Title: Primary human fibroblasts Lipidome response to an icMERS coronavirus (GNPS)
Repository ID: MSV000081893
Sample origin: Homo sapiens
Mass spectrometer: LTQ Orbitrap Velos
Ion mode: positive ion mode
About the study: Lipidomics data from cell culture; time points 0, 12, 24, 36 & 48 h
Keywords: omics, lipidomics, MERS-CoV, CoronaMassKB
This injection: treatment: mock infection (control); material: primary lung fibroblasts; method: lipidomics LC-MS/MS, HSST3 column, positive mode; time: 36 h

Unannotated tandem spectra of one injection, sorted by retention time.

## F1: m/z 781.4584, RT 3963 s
764.5668 : 0.28
763.6686 : 0.10
407.4066 : 1.00
389.4386 : 0.41
340.0145 : 0.16

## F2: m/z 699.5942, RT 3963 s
681.6850 : 0.50
429.9364 : 0.04
429.3321 : 1.00
375.2872 : 0.15
357.3136 : 0.48
269.2687 : 0.05

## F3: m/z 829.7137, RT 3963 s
811.9048 : 0.42
688.7961 : 0.22
184.0844 : 1.00

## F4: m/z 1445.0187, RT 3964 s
1428.7489 : 0.65
1427.5768 : 0.76
1411.4783 : 0.37
1409.0687 : 0.53
1394.9155 : 0.60
1385.5781 : 0.48
1273.3785 : 0.66
1082.4487 : 0.38
957.0996 : 0.41
921.9501 : 0.40
881.8617 : 0.43
871.8125 : 1.00
870.7843 : 0.48
869.4998 : 0.70
867.8547 : 0.42
859.1659 : 0.39
843.7075 : 0.64
840.9956 : 0.45

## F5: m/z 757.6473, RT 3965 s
740.8409 : 0.08
739.8224 : 1.00
738.8103 : 0.15
725.8784 : 0.05
721.8179 : 0.11
701.7217 : 0.06
699.7014 : 0.51
698.5776 : 0.08
697.6790 : 0.08
672.8792 : 0.07
645.7452 : 0.07
644.7324 : 0.08
640.7710 : 0.11
629.8560 : 0.04
626.7742 : 0.07
616.8485 : 0.05
281.0180 : 0.05
184.0514 : 0.05

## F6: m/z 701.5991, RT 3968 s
683.7468 : 0.95
682.7584 : 0.61
682.1096 : 0.09
643.7812 : 0.04
431.3829 : 0.83
430.3893 : 1.00
429.3795 : 0.56
377.3353 : 0.12
376.3684 : 0.16
375.3481 : 0.10
359.3327 : 0.37
358.3355 : 0.46
357.3300 : 0.34
269.3162 : 0.06

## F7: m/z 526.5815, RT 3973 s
526.5834 : 1.00
508.5732 : 0.08
507.5701 : 0.17
301.3297 : 0.03
300.3261 : 0.02
298.3383 : 0.05
297.3350 : 0.26
296.3316 : 0.17
273.2984 : 0.03
272.2953 : 0.02
270.3070 : 0.04
269.3036 : 0.23
268.3004 : 0.19

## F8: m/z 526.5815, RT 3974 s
508.8460 : 0.06
507.9346 : 1.00

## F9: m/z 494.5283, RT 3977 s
477.5286 : 0.22
476.4557 : 1.00
465.6834 : 0.10
459.4919 : 0.07
449.6639 : 0.11
448.5463 : 0.06
440.3249 : 0.07
439.2408 : 0.82
435.7367 : 0.05
407.3452 : 0.04
383.3051 : 0.06
309.3685 : 0.19
266.3263 : 0.05

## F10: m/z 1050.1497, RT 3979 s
526.5826 : 0.50
525.5791 : 1.00
524.5756 : 0.50

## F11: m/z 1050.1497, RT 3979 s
526.6335 : 0.45
525.7059 : 1.00
524.7766 : 0.57

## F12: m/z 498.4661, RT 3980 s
498.4656 : 1.00
479.5373 : 0.01
269.3027 : 0.01

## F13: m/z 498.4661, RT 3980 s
483.5919 : 0.57
481.5847 : 0.28
480.7012 : 0.64
479.7456 : 1.00

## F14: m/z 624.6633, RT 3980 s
606.7888 : 0.69
605.8773 : 0.21
588.7344 : 0.15
357.3809 : 0.10
328.3976 : 0.06
325.3282 : 0.09
324.3783 : 0.32
323.3894 : 0.22
300.3503 : 1.00
296.3618 : 0.08
268.2950 : 0.21
267.2959 : 0.22

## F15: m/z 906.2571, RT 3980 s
418.9951 : 0.14
415.0359 : 0.10
400.9845 : 0.19
359.0284 : 1.00
355.0696 : 0.50
344.9762 : 0.21
341.0176 : 0.49
324.9863 : 0.09
299.0615 : 0.68
285.0094 : 0.67
281.0510 : 0.42
266.9988 : 0.10
239.0946 : 0.43
225.0427 : 0.67
221.0840 : 0.66
184.0731 : 0.18
167.0553 : 0.23
149.0448 : 0.83

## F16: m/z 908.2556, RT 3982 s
429.0883 : 0.24
361.0254 : 0.51
360.0289 : 0.37
359.0280 : 0.80
357.0670 : 0.56
356.0699 : 0.45
355.0691 : 1.00
343.0157 : 0.20
341.0173 : 0.42
301.0580 : 0.22
299.0612 : 0.60
285.0092 : 0.37
281.0508 : 0.38
239.0945 : 0.48
225.0425 : 0.59
221.0838 : 0.71
167.0554 : 0.21
149.0447 : 0.73

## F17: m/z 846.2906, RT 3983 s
369.1213 : 0.04
355.0691 : 0.05
299.0613 : 0.18
295.1024 : 0.12
281.0507 : 0.10
239.0943 : 0.22
225.0425 : 0.31
221.0838 : 0.37
185.0766 : 0.08
184.0730 : 1.00
167.0551 : 0.07
149.0446 : 0.21

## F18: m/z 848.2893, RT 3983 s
301.0582 : 0.12
300.0621 : 0.13
299.0614 : 0.33
295.1027 : 0.19
281.0508 : 0.20
241.0911 : 0.14
240.0952 : 0.14
239.0943 : 0.52
227.0382 : 0.14
226.0428 : 0.17
225.0424 : 0.73
223.0804 : 0.17
222.0845 : 0.19
221.0838 : 0.84
185.0764 : 0.10
184.0730 : 1.00
167.0554 : 0.18
149.0446 : 0.55

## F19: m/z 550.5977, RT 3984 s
300.3259 : 0.08
298.3105 : 0.05
284.2948 : 1.00

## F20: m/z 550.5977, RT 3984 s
532.7059 : 0.12
284.3342 : 1.00

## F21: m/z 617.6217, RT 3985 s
599.6955 : 1.00
581.6982 : 0.09
561.6597 : 0.11
533.5944 : 0.10
477.5789 : 0.11
449.5118 : 0.09
421.4726 : 0.10
407.4440 : 0.11
393.3835 : 0.12
379.3398 : 0.10
365.3957 : 0.13
351.3767 : 0.12
337.3626 : 0.09
323.3090 : 0.11
309.3127 : 0.11
295.2829 : 0.11
281.2491 : 0.10
267.2640 : 0.11

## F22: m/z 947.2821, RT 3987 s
931.7703 : 0.34
930.9105 : 0.90
930.0596 : 1.00
925.4833 : 0.11
918.5912 : 0.11
914.0511 : 0.19
912.9972 : 0.27
889.8185 : 0.11
873.0706 : 0.15
872.2920 : 0.14
864.0428 : 0.15
815.8898 : 0.12
776.8882 : 0.11
693.8073 : 0.13
665.4756 : 0.11
657.7842 : 0.11
642.9104 : 0.11
599.1813 : 0.10

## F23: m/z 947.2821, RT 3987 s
938.5259 : 0.20
930.0205 : 0.74
929.0052 : 1.00
913.0503 : 0.21
911.9839 : 0.25
911.0161 : 0.17
903.9333 : 0.18
889.0797 : 0.55
887.8812 : 0.26
886.8474 : 0.27
883.9554 : 0.17
871.0739 : 0.17
860.0956 : 0.14
829.5686 : 0.18
810.8970 : 0.24
790.1036 : 0.16
618.8472 : 0.16
570.6439 : 0.17

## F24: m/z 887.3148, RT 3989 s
870.9788 : 0.11
870.0973 : 0.71
869.0530 : 1.00
855.9681 : 0.08
851.9647 : 0.10
851.0439 : 0.07
841.1814 : 0.12
831.7765 : 0.07
829.9346 : 0.09
828.8684 : 0.15
827.8569 : 0.33
826.9543 : 0.25
826.0530 : 0.06
812.8088 : 0.06
799.9633 : 0.12
767.9039 : 0.06
754.9678 : 0.05
575.4430 : 0.05

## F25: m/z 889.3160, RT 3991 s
872.9813 : 0.11
871.9819 : 1.00
871.0062 : 0.92
857.3571 : 0.17
854.0564 : 0.17
831.8910 : 0.32
830.9127 : 0.54
829.8374 : 0.40
828.8148 : 0.11
827.1710 : 0.11
815.6094 : 0.16
801.0903 : 0.17
689.6493 : 0.20
616.6716 : 0.16
614.7252 : 0.12
607.8358 : 0.15
533.5984 : 0.16
531.6052 : 0.19

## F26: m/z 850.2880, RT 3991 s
301.0582 : 0.15
300.0617 : 0.09
299.0606 : 0.15
295.1027 : 0.09
283.0480 : 0.09
241.0909 : 0.17
240.0952 : 0.13
239.0944 : 0.30
227.0382 : 0.20
226.0428 : 0.18
225.0425 : 0.43
223.0800 : 0.25
222.0841 : 0.17
221.0839 : 0.42
184.0729 : 1.00
167.0548 : 0.10
151.0414 : 0.12
149.0445 : 0.36

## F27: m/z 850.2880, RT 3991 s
833.2053 : 0.87
832.0133 : 0.29
373.2246 : 0.23
372.2523 : 0.37
371.1650 : 1.00
370.1976 : 0.53
369.1837 : 0.56
297.1180 : 0.79
296.1479 : 0.50
295.1332 : 0.65
283.1855 : 0.20
281.1041 : 0.26
223.0855 : 0.53
222.1322 : 0.38
221.1138 : 0.73
209.1177 : 0.21
207.0552 : 0.31
184.0915 : 0.24

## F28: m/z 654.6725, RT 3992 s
636.6556 : 1.00
635.6819 : 0.04
618.6409 : 0.05
598.4457 : 0.13
369.3912 : 0.06
303.3089 : 0.06
302.3036 : 0.04
286.3000 : 0.06
285.2980 : 0.20
284.2948 : 0.14
267.2869 : 0.07
266.2835 : 0.08

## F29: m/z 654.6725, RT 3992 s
636.8162 : 1.00
635.8601 : 0.51
598.6194 : 0.06

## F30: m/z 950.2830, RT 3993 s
934.0059 : 0.12
933.0161 : 0.84
931.9684 : 1.00
918.0068 : 0.07
914.9332 : 0.27
914.0210 : 0.31
893.0154 : 0.12
892.0035 : 0.28
890.9950 : 0.22
890.0718 : 0.11
875.9615 : 0.08
875.1486 : 0.09
865.8228 : 0.09
864.8911 : 0.08
743.9218 : 0.10
667.6953 : 0.09
580.8508 : 0.14
524.7852 : 0.25
